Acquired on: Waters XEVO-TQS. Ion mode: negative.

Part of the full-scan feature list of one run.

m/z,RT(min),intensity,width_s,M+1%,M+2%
311.632,6.39,1.3e8,12,-,-
311.568,6.39,1.3e8,12,-,-
311.504,6.39,1.3e8,14,-,-
311.440,6.39,1.3e8,14,-,-
310.800,6.39,1.3e8,14,-,-
310.736,6.39,1.3e8,14,-,-
310.672,6.39,1.3e8,12,-,-
310.608,6.39,1.3e8,12,-,-
312.337,6.39,1.3e8,10,-,-
312.209,6.39,1.3e8,10,-,-
312.145,6.39,1.3e8,10,-,-
312.081,6.39,1.3e8,10,-,-
311.761,6.39,1.3e8,12,-,-
312.017,6.39,1.3e8,10,-,-
312.273,6.39,1.3e8,10,-,-
232.681,6.49,3.5e7,12,-,-
232.809,6.49,3.4e7,12,-,-
232.553,6.49,3.2e7,12,-,-
232.745,6.49,3.0e7,16,-,-
232.874,6.49,2.9e7,14,-,-
232.489,6.49,2.9e7,14,-,-
232.938,6.49,2.9e7,18,-,-
232.425,6.49,2.8e7,12,-,-
232.617,6.49,2.7e7,18,-,-
234.859,6.49,2.7e7,18,-,-
232.361,6.49,2.6e7,18,-,-
234.602,6.49,2.5e7,18,-,-
233.066,6.49,2.5e7,14,-,-
234.538,6.49,2.4e7,14,-,-
233.002,6.49,2.4e7,20,-,-
234.474,6.49,2.4e7,14,-,-
234.923,6.49,2.3e7,18,-,-
134.770,6.49,2.3e7,33,-,-
234.795,6.49,2.2e7,18,-,-
234.666,6.49,2.2e7,22,-,-
234.731,6.49,2.1e7,20,-,-
234.410,6.49,2.0e7,14,-,-
230.824,6.49,1.9e7,14,-,-
234.346,6.49,1.9e7,14,-,-
230.696,6.49,1.8e7,12,-,-
233.130,6.49,1.8e7,18,-,-
232.297,6.49,1.7e7,14,-,-
230.568,6.49,1.7e7,12,-,-
230.953,6.49,1.7e7,18,-,-
230.504,6.49,1.6e7,18,-,-
230.760,6.49,1.6e7,16,-,-
235.115,6.49,1.6e7,16,-,-
230.888,6.49,1.5e7,12,-,-
231.017,6.49,1.5e7,12,-,-
230.632,6.49,1.3e7,20,-,-
230.440,6.49,1.3e7,14,-,-
230.376,6.49,1.3e7,22,-,-
231.081,6.49,1.2e7,12,-,-
233.194,6.49,1.2e7,73,-,-
235.051,6.53,2.2e7,16,-,-
234.987,6.53,2.2e7,57,-,-
234.282,6.53,1.5e7,20,-,-
423.297,6.56,1.7e7,12,-,-
422.784,6.56,1.7e7,12,-,-
423.169,6.56,1.7e7,14,-,-
425.025,6.56,1.6e7,12,-,-
425.153,6.56,1.6e7,10,-,-
424.897,6.56,1.6e7,12,-,-
454.733,6.56,1.5e7,10,-,-
425.217,6.56,1.5e7,12,-,-
424.833,6.56,1.4e7,12,-,-
328.472,6.56,1.4e7,8,-,-
326.487,6.59,1.3e8,10,-,-
326.423,6.59,1.3e8,10,-,-
326.359,6.59,1.3e8,10,-,-
326.295,6.59,1.3e8,10,-,-
326.231,6.59,1.3e8,10,-,-
326.167,6.59,1.3e8,12,-,-
325.335,6.59,1.3e8,20,-,-
326.103,6.59,1.3e8,10,-,-
325.975,6.59,1.3e8,10,-,-
325.911,6.59,1.3e8,10,-,-
325.847,6.59,1.3e8,10,-,-
325.783,6.59,1.3e8,10,-,-
325.719,6.59,1.3e8,12,-,-
325.655,6.59,1.3e8,12,-,-
325.591,6.59,1.3e8,14,-,-
325.527,6.59,1.3e8,18,-,-
325.463,6.59,1.3e8,18,-,-
325.399,6.59,1.3e8,20,-,-
326.039,6.59,1.3e8,10,-,-
325.271,6.59,1.3e8,20,-,-
324.951,6.59,1.3e8,20,-,-
324.887,6.59,1.3e8,20,-,-
324.823,6.59,1.3e8,18,-,-
324.759,6.59,1.3e8,18,-,-
325.079,6.59,1.3e8,20,-,-
324.695,6.59,1.3e8,16,-,-
324.630,6.59,1.3e8,14,-,-
325.015,6.59,1.3e8,20,-,-
325.143,6.59,1.3e8,20,-,-
325.207,6.59,1.3e8,20,-,-
326.551,6.59,1.3e8,8,-,-
326.615,6.59,1.1e8,8,-,-
324.566,6.59,1.1e8,10,-,-
